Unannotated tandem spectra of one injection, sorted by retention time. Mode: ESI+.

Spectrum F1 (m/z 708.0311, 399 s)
other peaks | 141.1065 / 293.0879 / 327.9861 / 346.0065 / 454.9731 / 605.0354 / 640.2886 / 689.0150
main peaks | 603.0367 / 645.0169 / 647.0117 / 648.0024 / 691.0172 / 692.0172

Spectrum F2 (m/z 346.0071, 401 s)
other peaks | 95.0565 / 97.0711 / 110.0679 / 111.0890 / 114.9557 / 115.9678 / 120.0770 / 276.1378 / 286.1392 / 303.0170 / 328.1413
main peaks | 112.0957 / 258.0310 / 302.0252

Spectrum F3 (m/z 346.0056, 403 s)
other peaks | 83.0734 / 101.0188 / 103.0588 / 110.0651 / 111.0881 / 112.0954 / 116.9816 / 120.0748 / 134.0054 / 144.9718 / 258.0316 / 303.0280
main peaks | 97.0690 / 302.0217

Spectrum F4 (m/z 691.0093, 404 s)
main peaks | 98.0556 / 110.0649 / 318.1904 / 434.2024 / 550.3087 / 579.2720 / 580.2523 / 581.2670 / 601.0222 / 603.0234 / 647.0295 / 648.0242 / 679.3354 / 691.0114

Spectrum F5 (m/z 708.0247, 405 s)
other peaks | 98.0640 / 113.0994 / 315.0892 / 322.9902 / 347.0251 / 603.0313 / 645.0448 / 689.0374 / 692.0410 / 693.0420 / 706.3365
main peaks | 647.0228 / 648.0111 / 691.0090

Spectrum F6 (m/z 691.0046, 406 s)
main peaks | 110.0660 / 113.1059 / 116.0626 / 271.0501 / 311.1695 / 344.0196 / 346.0038 / 347.0171 / 432.1991 / 507.2905 / 603.0234 / 604.0191 / 647.0070 / 691.0148

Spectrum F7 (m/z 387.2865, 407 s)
other peaks | 116.0791 / 119.0846 / 129.0471 / 130.0673 / 272.2205 / 303.0181 / 346.0261 / 353.8337
main peaks | 97.0567 / 109.0615 / 271.1993 / 302.0042 / 323.9950 / 387.2885

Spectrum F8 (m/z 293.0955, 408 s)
other peaks | 102.0493 / 110.0657 / 114.9623 / 115.0480 / 133.0488 / 133.9640 / 134.0719 / 135.1590 / 161.0621 / 167.8584
main peaks | 114.0557 / 132.0623 / 160.0533 / 293.0929

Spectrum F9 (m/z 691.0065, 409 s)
other peaks | 288.1099 / 321.0999 / 333.6765 / 366.1755 / 645.0319 / 684.3957
main peaks | 110.0648 / 302.0134 / 346.0139 / 347.0236 / 573.0255 / 603.0275 / 647.0200 / 648.0372

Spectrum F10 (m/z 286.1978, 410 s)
other peaks | 85.0308 / 104.0436 / 118.0593 / 119.9925 / 129.0768 / 152.9535 / 164.0194 / 284.2755
main peaks | 286.2010

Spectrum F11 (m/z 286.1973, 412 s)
other peaks | 140.0232 / 176.8821
main peaks | 89.0314 / 97.1005 / 113.0561 / 125.0879 / 173.1328 / 257.0970 / 268.2305 / 275.8249

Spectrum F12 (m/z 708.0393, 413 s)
other peaks | 112.1128 / 289.0618 / 303.0182 / 346.0036 / 603.0209 / 604.0390 / 645.0230 / 646.0268 / 649.0450 / 691.5722
main peaks | 647.0139 / 648.0122 / 691.0071 / 692.0184

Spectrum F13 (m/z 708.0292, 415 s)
other peaks | 100.0871 / 258.0240 / 302.0147 / 303.0442 / 346.0026 / 347.0070 / 384.0075 / 603.0213 / 645.0139 / 648.0218 / 690.0101 / 692.0165
main peaks | 647.0254 / 691.0208

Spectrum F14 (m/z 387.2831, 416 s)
other peaks | 97.0565 / 112.1104 / 129.0550 / 130.0680 / 289.2270 / 304.7281 / 304.8171 / 323.9936 / 328.1503 / 349.0222 / 357.1315 / 365.2606
main peaks | 109.0555 / 387.2854

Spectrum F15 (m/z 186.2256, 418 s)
other peaks | 128.1396 / 131.1590 / 186.2224
main peaks | 130.1564

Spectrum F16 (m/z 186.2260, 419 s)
other peaks | 128.1425 / 131.1586 / 186.2230
main peaks | 130.1563

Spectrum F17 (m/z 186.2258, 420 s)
other peaks | 128.1417 / 131.1608 / 186.2223
main peaks | 130.1574

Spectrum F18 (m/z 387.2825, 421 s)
other peaks | 109.0710 / 199.0208 / 271.0533 / 293.0383 / 300.0041 / 323.9924 / 337.0015 / 370.2528
main peaks | 101.0487 / 105.0642 / 111.0408 / 275.8984 / 341.9988 / 387.2862

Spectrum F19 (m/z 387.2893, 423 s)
other peaks | 99.0760 / 106.0659 / 119.1007 / 264.9960 / 271.2146 / 311.0466 / 324.9868 / 351.2526 / 355.2227 / 371.0286 / 385.3790
main peaks | 109.0770 / 302.0067 / 387.2876

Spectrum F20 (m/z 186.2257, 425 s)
other peaks | 128.1442 / 131.1665
main peaks | 130.1572 / 186.2231

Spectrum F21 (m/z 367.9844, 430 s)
other peaks | 111.1095 / 112.0861 / 121.0633 / 280.0017 / 295.1906 / 304.1232 / 322.0027 / 322.2392 / 329.0799 / 333.1345 / 337.0263 / 349.1255
main peaks | 264.9796 / 323.9994

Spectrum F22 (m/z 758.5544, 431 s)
other peaks | 110.0642 / 112.0945 / 124.9846 / 160.0654 / 184.0699 / 269.1686 / 293.0941 / 316.0897 / 347.0057 / 389.9618 / 661.0907 / 746.7412
main peaks | 315.0756 / 758.5604

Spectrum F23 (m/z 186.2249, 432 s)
other peaks | 99.0661 / 128.1412 / 131.1588
main peaks | 130.1581

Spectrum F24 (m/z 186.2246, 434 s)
other peaks | 99.0571 / 128.1326 / 131.1626
main peaks | 130.1576 / 186.2219

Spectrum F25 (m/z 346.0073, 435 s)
other peaks | 96.9546 / 97.0691 / 99.0895 / 109.9658 / 111.0880 / 113.1038 / 128.9491 / 258.0268 / 259.0298 / 303.0316 / 304.0238 / 346.0031
main peaks | 112.0954 / 302.0184

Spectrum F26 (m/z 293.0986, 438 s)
other peaks | 107.9692 / 133.0700 / 133.9749 / 159.8928 / 247.0845 / 289.7949
main peaks | 101.0400 / 114.0472 / 132.0678 / 160.0578 / 293.0974

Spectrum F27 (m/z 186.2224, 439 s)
other peaks | 99.0604 / 128.1383 / 131.1569
main peaks | 130.1535

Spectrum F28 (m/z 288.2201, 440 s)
main peaks | 85.0216 / 115.0554 / 144.0956 / 155.0491

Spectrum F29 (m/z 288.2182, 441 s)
other peaks | 112.0637 / 113.9922 / 117.0497 / 127.1100 / 133.1041 / 135.9828 / 253.7237 / 286.0723
main peaks | 288.2184

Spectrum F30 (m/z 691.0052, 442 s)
main peaks | 102.0515 / 112.0773 / 160.0534 / 271.0849 / 301.9643 / 346.0060 / 350.9521 / 372.9509 / 458.7119 / 603.0325 / 604.0278 / 647.0224 / 648.0445 / 691.0118

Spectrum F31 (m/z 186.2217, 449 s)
other peaks | 129.1412 / 129.8800 / 131.1593 / 186.2210
main peaks | 130.1577

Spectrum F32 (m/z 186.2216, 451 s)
other peaks | 127.1349 / 128.1369 / 131.1552
main peaks | 130.1543 / 186.2203

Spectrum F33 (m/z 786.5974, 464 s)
main peaks | 112.0688 / 129.1310 / 346.0084 / 368.9892 / 387.3074 / 527.0316 / 603.0110 / 621.9131 / 647.0118 / 685.9622 / 689.0186 / 691.0247 / 692.0247 / 767.7440

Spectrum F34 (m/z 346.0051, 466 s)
other peaks | 98.0862 / 111.0877 / 111.9713 / 113.0942 / 116.9870 / 123.0912 / 128.9443 / 215.0568 / 258.0265 / 303.0240 / 311.2207
main peaks | 97.0707 / 112.0970 / 302.0182

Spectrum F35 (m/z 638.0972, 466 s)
other peaks | 114.0487 / 132.0615 / 133.0622 / 294.0962 / 295.1264 / 317.0605 / 347.0128 / 464.4663 / 473.2073 / 573.1171 / 589.3257 / 606.4246 / 623.1816
main peaks | 293.0989

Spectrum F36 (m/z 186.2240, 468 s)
other peaks | 99.0584 / 108.0407 / 131.1542 / 161.0939
main peaks | 130.1534

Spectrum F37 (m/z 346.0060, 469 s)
other peaks | 97.0707 / 98.0828 / 99.9489 / 101.9602 / 113.1039 / 115.9723 / 144.9870 / 258.0233 / 259.1973 / 300.0265 / 301.0273 / 303.0169
main peaks | 112.0989 / 302.0186

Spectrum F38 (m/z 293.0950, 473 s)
other peaks | 115.9556 / 116.9620 / 133.9722 / 149.1766 / 291.2233
main peaks | 102.0403 / 114.0535 / 132.0602 / 160.0594

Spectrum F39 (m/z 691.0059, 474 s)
other peaks | 104.0660 / 315.0712 / 402.0895
main peaks | 129.0983 / 293.0856 / 345.2600 / 345.9995 / 347.0187 / 348.0225 / 390.1904 / 603.0450 / 645.0342 / 647.0257 / 648.0045

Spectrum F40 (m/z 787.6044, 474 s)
other peaks | 99.0894 / 110.0157 / 110.0711 / 113.0979 / 124.9956 / 129.0970 / 285.1494 / 371.3075 / 648.0352 / 684.3245 / 691.0212 / 692.0008
main peaks | 647.0114 / 787.6022

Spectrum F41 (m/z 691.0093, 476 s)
other peaks | 91.0402 / 104.1020 / 128.9829 / 148.0640 / 281.1643 / 302.0239 / 368.0551 / 645.0246
main peaks | 124.9989 / 346.0109 / 572.2845 / 603.0458 / 647.0234 / 648.0279

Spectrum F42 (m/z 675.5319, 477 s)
other peaks | 160.0643
main peaks | 98.9697 / 99.0933 / 112.0967 / 124.9988 / 287.0454 / 293.0964 / 317.1738 / 331.0534 / 462.0007 / 482.3246 / 512.9934 / 627.8640 / 644.9880

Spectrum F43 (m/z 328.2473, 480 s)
other peaks | 81.0328 / 98.0236 / 105.0603 / 123.0790 / 256.9749 / 269.1684 / 269.2648 / 270.1815 / 286.2322 / 291.1844 / 292.2628 / 293.0717 / 326.3520
main peaks | 328.2500

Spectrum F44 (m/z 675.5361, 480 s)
main peaks | 114.0487 / 124.9971 / 132.0583 / 184.0816 / 286.2358 / 293.1037 / 307.2291 / 331.0429 / 339.0345 / 390.0159 / 502.8273 / 563.8496 / 565.6946 / 657.5130

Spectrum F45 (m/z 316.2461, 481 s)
other peaks | 95.0934 / 105.0638 / 111.0813 / 155.1427 / 171.0408 / 197.9759 / 255.3051 / 257.0610 / 258.2502 / 272.1125 / 287.1505 / 299.0453 / 314.2448
main peaks | 316.2493

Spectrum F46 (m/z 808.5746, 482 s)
main peaks | 110.0627 / 129.0934 / 259.1124 / 346.0103 / 388.2799 / 398.2230 / 433.0244 / 577.0211 / 668.9793 / 678.1626 / 705.9540 / 775.2803 / 802.6228 / 808.5699

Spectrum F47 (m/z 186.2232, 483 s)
other peaks | 117.9741 / 128.1394 / 131.1730 / 165.1024
main peaks | 130.1567

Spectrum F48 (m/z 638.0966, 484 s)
other peaks | 111.0752 / 114.0478 / 132.0651 / 271.0573 / 294.0995 / 295.0940 / 342.9994 / 345.9919 / 476.1056 / 497.9149 / 532.0211 / 582.4703 / 636.3694
main peaks | 293.0986

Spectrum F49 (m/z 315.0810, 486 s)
other peaks | 95.0831 / 105.0593 / 141.8151 / 144.1058 / 256.0863 / 257.2165 / 258.1701 / 262.9994 / 267.2540 / 280.1014 / 297.1652 / 312.3331 / 313.2989
main peaks | 315.0798

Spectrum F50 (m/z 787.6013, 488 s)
other peaks | 104.1023 / 113.0977 / 124.9991 / 132.0569 / 141.0946 / 184.0629 / 303.0157 / 313.1312 / 346.0088 / 647.0166 / 690.9932 / 691.1371 / 692.0160
main peaks | 787.5972

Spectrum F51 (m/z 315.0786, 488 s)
other peaks | 48.9535 / 121.1509
main peaks | 104.0529 / 105.0324 / 117.0547 / 268.2130 / 281.9365 / 287.1132 / 313.3838

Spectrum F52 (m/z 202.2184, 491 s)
other peaks | 96.9346 / 102.1064 / 113.1331
main peaks | 100.1077 / 142.1512

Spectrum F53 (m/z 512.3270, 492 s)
other peaks | 98.9784 / 104.1026 / 119.9667 / 130.0440 / 184.1227 / 316.1523 / 337.2361 / 345.9942 / 347.0197 / 416.3289 / 417.2755 / 494.3190 / 510.3178
main peaks | 512.3267

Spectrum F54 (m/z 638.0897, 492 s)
other peaks | 91.0473 / 114.0517 / 132.0625 / 160.1031 / 291.9574 / 294.1023 / 346.0128 / 449.9008 / 519.9755 / 596.5757 / 599.9672 / 623.1453 / 636.4556
main peaks | 293.0977

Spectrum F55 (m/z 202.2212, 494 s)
other peaks | 100.0088 / 142.8929 / 148.8963 / 154.0124
main peaks | 96.0708 / 100.1081 / 142.1564 / 143.1605 / 185.2128 / 202.2173

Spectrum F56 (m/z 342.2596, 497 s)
other peaks | 91.0604 / 93.0620 / 112.0996 / 112.9549 / 113.9807 / 157.1971 / 267.0228 / 273.1810 / 291.2747 / 298.0365 / 300.0252 / 340.1743
main peaks | 325.2469 / 342.2593

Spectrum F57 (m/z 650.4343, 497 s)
other peaks | 293.1325 / 331.1508 / 346.0084 / 367.7837 / 367.8707 / 387.2754 / 389.9698 / 524.8486 / 574.9434 / 601.1230 / 630.3862 / 631.0983 / 648.4182
main peaks | 650.4355

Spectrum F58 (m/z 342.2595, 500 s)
other peaks | 97.0659 / 112.1077 / 124.9893 / 129.0796 / 279.2097 / 283.1784 / 283.7001 / 284.1862 / 300.0302 / 305.2095 / 312.1719 / 325.2565 / 326.2124
main peaks | 342.2594

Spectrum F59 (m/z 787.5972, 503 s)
other peaks | 124.9971 / 184.0746 / 345.9982 / 357.8069 / 473.2430 / 521.4147 / 603.0271 / 631.2938 / 647.0142 / 688.9940 / 691.0742 / 772.5613 / 777.6050
main peaks | 787.6046

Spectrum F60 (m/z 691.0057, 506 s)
other peaks | 113.1034 / 283.2658 / 346.0863 / 347.0270 / 611.5071 / 649.0230
main peaks | 104.1022 / 112.0925 / 141.1008 / 254.0675 / 601.0370 / 603.0298 / 647.0237 / 648.0208

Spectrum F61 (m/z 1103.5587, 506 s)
other peaks | 104.1055 / 184.0787 / 326.9440 / 601.0929 / 668.9790 / 786.5891 / 809.5858
main peaks | 529.0671 / 712.9943 / 758.5590 / 759.5775 / 760.5762 / 780.5294 / 1103.5664

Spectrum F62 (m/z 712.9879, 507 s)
main peaks | 120.0844 / 264.9825 / 268.9202 / 277.1060 / 296.1950 / 353.9248 / 377.1514 / 526.1554 / 575.5023 / 625.0195 / 648.0449 / 666.9929 / 669.0039 / 669.9954

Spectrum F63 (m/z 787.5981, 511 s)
other peaks | 104.1026 / 124.9979 / 184.0728 / 342.0112 / 358.2785 / 411.2434 / 478.2938 / 503.3482 / 561.2526 / 647.0107 / 692.0028 / 756.4753 / 777.3990
main peaks | 787.5969

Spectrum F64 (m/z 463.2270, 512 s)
other peaks | 95.0886 / 103.0565 / 111.0335 / 120.0724 / 137.9851 / 267.1627 / 286.2011 / 302.0364 / 322.1766 / 324.0009 / 373.1883 / 416.2473
main peaks | 104.1075 / 287.1982

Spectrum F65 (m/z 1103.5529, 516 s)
other peaks | 627.0024 / 721.4854 / 784.5733 / 808.5671 / 809.5711
main peaks | 184.0753 / 529.0779 / 576.4992 / 758.5709 / 759.5753 / 760.5839 / 780.5529 / 781.5480 / 833.6536

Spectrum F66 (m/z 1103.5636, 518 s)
other peaks | 104.1043 / 184.0712 / 597.4696 / 783.5788 / 811.6579 / 834.6042 / 1070.6737
main peaks | 529.0721 / 758.5757 / 759.5670 / 760.5961 / 780.5386 / 782.5699 / 1103.5687

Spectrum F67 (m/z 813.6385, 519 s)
main peaks | 299.2134 / 345.9971 / 383.9774 / 443.2369 / 451.2036 / 498.9816 / 524.3856 / 546.3542 / 650.4076 / 736.2924 / 754.0403 / 758.5679 / 765.4142 / 797.4281

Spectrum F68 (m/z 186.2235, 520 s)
other peaks | 129.1370 / 130.0818 / 131.1521 / 137.9741
main peaks | 130.1543 / 186.2217

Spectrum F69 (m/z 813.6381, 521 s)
main peaks | 275.0658 / 302.9980 / 336.2495 / 340.2624 / 416.1503 / 446.1307 / 453.1725 / 508.3293 / 546.2042 / 603.2115 / 749.2836 / 758.5901 / 759.5695 / 779.2786

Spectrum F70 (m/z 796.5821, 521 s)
main peaks | 105.1031 / 120.0817 / 142.9967 / 325.1902 / 337.2845 / 414.2822 / 431.1784 / 541.0323 / 606.9682 / 640.6651 / 651.8883 / 670.9764 / 708.9455 / 762.4879

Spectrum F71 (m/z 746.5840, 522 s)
other peaks | 93.0710 / 274.1901 / 359.2009 / 361.2673 / 512.3295 / 529.2881 / 577.5417 / 691.0357 / 734.9800 / 743.5561
main peaks | 603.5316 / 604.5408 / 744.5583 / 746.5847

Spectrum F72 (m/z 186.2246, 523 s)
other peaks | 98.9599 / 131.1628
main peaks | 130.1561

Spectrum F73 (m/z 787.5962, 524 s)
other peaks | 98.9781 / 103.0549 / 104.1096 / 105.1062 / 125.0016 / 157.0966 / 184.0810 / 478.2991 / 525.3633 / 537.0045 / 649.0659 / 728.7041 / 783.5439
main peaks | 787.6025

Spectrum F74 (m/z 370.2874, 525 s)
other peaks | 95.0777 / 104.0098 / 107.9507 / 155.0901 / 191.1898 / 264.9779 / 265.9972 / 270.2680 / 312.2099 / 323.1353 / 323.9914 / 333.2279
main peaks | 311.2192 / 368.2744

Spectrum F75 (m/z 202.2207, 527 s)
other peaks | 100.0316 / 143.1818
main peaks | 100.1074 / 142.1550

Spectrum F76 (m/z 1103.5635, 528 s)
other peaks | 496.3366 / 574.3002 / 575.4975 / 690.4595 / 760.5788 / 780.5354 / 781.5187 / 782.5550 / 809.5373 / 812.5931
main peaks | 529.0804 / 758.5743 / 759.5671 / 1103.5580

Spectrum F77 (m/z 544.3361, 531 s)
other peaks | 129.0976 / 130.1597 / 143.1057 / 302.0293 / 314.9160 / 362.0972 / 362.3861 / 370.1521 / 371.2306 / 441.2773 / 493.1979
main peaks | 98.9776 / 125.0005 / 327.2028

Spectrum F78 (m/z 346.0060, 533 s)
other peaks | 102.9455 / 107.0508 / 116.9860 / 128.9850 / 131.9724 / 152.0065 / 172.0303 / 243.0308
main peaks | 97.0736 / 111.0880 / 112.0954 / 258.0269 / 302.0141 / 303.0249

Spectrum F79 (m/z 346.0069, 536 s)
other peaks | 97.0689 / 99.0898 / 100.0867 / 102.9644 / 115.9300 / 143.9765 / 173.9991 / 258.0237 / 300.0235 / 303.0437 / 304.0150 / 313.2171
main peaks | 112.0993 / 302.0154

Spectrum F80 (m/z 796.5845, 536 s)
other peaks | 105.1070 / 125.0018 / 184.0624 / 314.0320 / 437.1869 / 464.2321 / 502.2080 / 520.3499 / 528.3223 / 651.5154 / 738.4739 / 765.4242 / 780.5930
main peaks | 796.5875

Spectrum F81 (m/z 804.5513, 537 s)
other peaks | 184.0694 / 269.2321 / 286.0239 / 432.2153 / 491.2295 / 579.3689 / 625.5568 / 645.0441 / 675.1306 / 692.0105 / 709.0277 / 749.5552 / 780.5488
main peaks | 804.5468

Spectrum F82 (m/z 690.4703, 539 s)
other peaks | 97.1083 / 112.0917 / 124.9956 / 184.0674 / 236.9875 / 302.0215 / 345.9963 / 347.0063 / 370.1314 / 415.2067 / 603.0241 / 647.0168 / 688.5238
main peaks | 690.4679

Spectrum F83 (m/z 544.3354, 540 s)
other peaks | 121.0940 / 184.0697 / 185.0777 / 340.1005 / 371.1849 / 383.9900 / 472.8757 / 483.2761 / 499.3864 / 526.3342 / 530.1875
main peaks | 104.1004 / 124.9952 / 544.3429

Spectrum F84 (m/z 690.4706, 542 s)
other peaks | 98.0835 / 98.9754 / 124.9950 / 184.0765 / 300.3250 / 346.0031 / 346.9963 / 367.9709 / 462.1060 / 631.7560 / 647.0038 / 687.5206 / 688.4453
main peaks | 690.4637

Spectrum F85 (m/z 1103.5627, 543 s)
other peaks | 468.3056 / 496.3115 / 577.4883 / 597.4680 / 721.4943 / 722.4709 / 740.4489 / 780.5450 / 808.5587
main peaks | 529.0765 / 758.5656 / 759.5558 / 760.5824 / 1103.5598

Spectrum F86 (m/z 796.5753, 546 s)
main peaks | 94.0697 / 97.0585 / 109.0943 / 125.0129 / 181.0295 / 455.4241 / 502.3249 / 518.5321 / 522.3691 / 524.3002 / 575.4880 / 661.2505 / 737.6931 / 786.7809

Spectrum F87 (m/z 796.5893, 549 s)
main peaks | 104.1029 / 125.0017 / 126.9983 / 184.0689 / 262.2381 / 502.2714 / 514.2347 / 543.6970 / 545.1172 / 737.4611 / 739.4182 / 780.6260 / 781.5284 / 784.5440

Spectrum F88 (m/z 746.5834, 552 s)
other peaks | 95.0811 / 104.1002 / 124.9993 / 184.0692 / 603.7742 / 605.5344 / 697.5042 / 704.5952 / 743.5082 / 744.0538 / 744.5721
main peaks | 603.5324 / 604.5298 / 746.5860

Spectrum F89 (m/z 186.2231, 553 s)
other peaks | 128.1436 / 129.1288
main peaks | 130.1568 / 131.1600

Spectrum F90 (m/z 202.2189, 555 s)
other peaks | 57.0494 / 96.9327 / 98.0098 / 102.0894 / 128.1474 / 143.1517 / 146.1496 / 185.2048
main peaks | 100.1034 / 142.1575

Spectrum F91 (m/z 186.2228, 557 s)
other peaks | 133.0936 / 138.9850
main peaks | 130.1584 / 131.1597

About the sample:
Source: Homo sapiens
MS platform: micrOTOF-Q II
Dataset: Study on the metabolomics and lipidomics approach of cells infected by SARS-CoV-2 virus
